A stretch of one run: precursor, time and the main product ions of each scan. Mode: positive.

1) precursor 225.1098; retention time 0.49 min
(101.0599,7) (113.9361,4) (126.0548,15) (163.1259,4) (167.0697,9) (193.0484,5) (196.0954,4) (225.1091,100)

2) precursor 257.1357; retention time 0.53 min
(54.0391,3) (64.9710,4) (140.0684,27) (153.0549,5) (257.1351,100)

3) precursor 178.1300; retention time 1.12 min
(58.0655,25) (59.9620,15) (91.0543,32) (119.0492,100)

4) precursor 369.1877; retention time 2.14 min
(90.0733,4) (158.2048,4) (211.2654,4) (326.1245,4) (369.1884,100)

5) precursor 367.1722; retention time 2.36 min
(60.9139,6) (74.0330,5) (213.8824,6) (239.1693,5) (367.1733,100)

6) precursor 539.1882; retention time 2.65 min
(67.0540,3) (95.9078,3) (175.0365,80) (539.1877,100)

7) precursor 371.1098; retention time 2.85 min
(51.0635,4) (79.8690,5) (82.9310,6) (118.9192,5) (371.1097,100)

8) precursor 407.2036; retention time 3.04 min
(293.1406,6) (389.1964,10) (407.2089,100)

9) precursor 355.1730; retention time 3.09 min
(203.0511,2) (355.1721,100)

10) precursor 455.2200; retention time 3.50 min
(98.1302,5) (293.1719,100) (455.2257,41)

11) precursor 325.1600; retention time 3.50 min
(99.0437,16) (121.0651,7) (131.8617,6) (135.0802,8) (142.9693,7) (161.0962,8) (181.0498,9) (307.1880,7)
(325.1611,100)

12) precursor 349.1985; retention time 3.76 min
(92.9949,1) (93.0699,1) (95.0487,1) (95.0855,1) (99.0442,2) (101.1166,1) (116.0428,1) (116.8413,1)
(123.0805,1) (127.0387,1) (133.1013,1) (137.0959,1) (149.0963,1) (165.0907,1) (193.0836,1) (193.2222,1)
(205.1224,1) (227.0614,1) (232.2432,1) (249.1103,1) (331.1881,2) (349.1985,100)

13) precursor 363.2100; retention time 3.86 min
(50.0600,37) (59.0495,79) (70.9588,35) (85.0285,100) (95.0857,59) (99.0443,49) (109.0652,53) (188.1764,40)
(207.0988,70) (274.2496,45)

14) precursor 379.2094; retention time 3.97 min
(63.9640,5) (67.9952,4) (85.0649,5) (86.8849,6) (93.0697,5) (95.8579,5) (107.0857,6) (137.0600,5)
(149.0963,6) (178.0036,5) (209.1174,9) (248.1902,5) (336.1438,6) (379.2093,100)

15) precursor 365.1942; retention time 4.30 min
(95.0850,7) (99.0437,9) (107.0856,9) (109.0648,7) (125.0964,8) (127.1123,7) (129.9997,8) (167.1063,8)
(365.1922,100)

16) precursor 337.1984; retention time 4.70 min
(107.0854,6) (248.9604,6) (331.3062,7) (337.1983,100)

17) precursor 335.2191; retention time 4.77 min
(64.0147,6) (107.0857,10) (115.9967,8) (149.0965,12) (165.0893,8) (234.9118,9) (329.7791,8) (335.2197,100)

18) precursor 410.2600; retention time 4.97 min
(92.0663,8) (99.0438,10) (163.9427,12) (410.2593,100)

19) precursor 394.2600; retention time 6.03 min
(50.8420,6) (51.5372,6) (58.8560,7) (61.2506,7) (116.6286,9) (139.8683,7) (181.3394,9) (264.6877,8)
(394.2644,100)

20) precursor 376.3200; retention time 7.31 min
(71.0857,11) (89.0599,26) (133.0851,6) (320.3257,6) (376.3172,100)

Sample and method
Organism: Homo sapiens
Instrument: Q Exactive
Study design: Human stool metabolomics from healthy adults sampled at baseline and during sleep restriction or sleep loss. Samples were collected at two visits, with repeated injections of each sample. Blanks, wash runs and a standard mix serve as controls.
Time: visit 1
Material: stool
Method: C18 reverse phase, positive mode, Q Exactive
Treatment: sleep restriction/sleep loss
Extract: ethanol-water (9:1)
Title: ONR Primary - Stool
